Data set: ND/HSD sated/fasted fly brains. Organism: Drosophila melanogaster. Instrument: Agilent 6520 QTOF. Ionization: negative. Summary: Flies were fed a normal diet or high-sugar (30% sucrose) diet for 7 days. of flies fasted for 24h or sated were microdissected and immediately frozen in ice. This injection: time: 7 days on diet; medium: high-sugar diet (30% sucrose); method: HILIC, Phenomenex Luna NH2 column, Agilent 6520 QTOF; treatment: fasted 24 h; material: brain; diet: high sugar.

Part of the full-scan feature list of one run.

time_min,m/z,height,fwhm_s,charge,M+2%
0.82,194.934,1.2e3,12,-,-
0.82,120.038,1.1e3,27,-,-
0.82,1031.982,1.1e3,14,-,-
0.82,234.923,1.0e3,52,-,-
0.82,209.931,8.3e2,12,-,-
0.82,261.060,8.1e2,8,-,-
0.82,806.233,7.2e2,8,-,-
0.83,233.042,8.6e2,10,-,-
0.83,330.915,6.6e2,15,-,-
0.90,435.084,1.1e3,51,-,-
0.95,1042.039,1.4e3,5,-,-
0.95,794.012,1.0e3,7,-,-
0.95,706.993,9.2e2,17,-,-
0.95,807.997,7.8e2,11,-,-
0.95,727.992,7.7e2,27,-,-
0.95,908.053,7.1e2,21,-,-
0.95,606.000,7.1e2,9,-,-
0.97,285.050,9.5e2,6,-,-
1.00,235.179,8.0e2,16,-,-
1.00,257.926,7.1e2,18,-,-
1.03,212.074,6.9e2,19,-,-
1.05,310.904,9.4e2,20,-,-
1.10,249.030,9.0e2,15,-,-
1.12,256.235,7.4e2,15,-,-
1.13,330.913,7.3e2,31,-,-
1.13,440.872,7.1e2,31,-,-
1.17,518.848,7.7e2,56,-,-
1.17,177.043,7.1e2,7,-,-
1.20,285.046,1.3e3,41,-,-
1.20,253.021,8.0e2,34,-,-
1.20,456.829,7.5e2,33,-,-
1.22,338.892,9.3e2,7,-,-
1.23,338.896,1.1e3,33,-,-
1.23,310.900,9.3e2,26,-,-
1.23,235.181,7.3e2,26,-,-
1.23,199.171,7.2e2,17,-,-
1.27,395.868,7.2e2,20,-,-
1.28,143.106,1.2e3,29,-,-
1.28,249.026,1.0e3,11,-,-
1.30,969.006,8.5e2,21,-,-
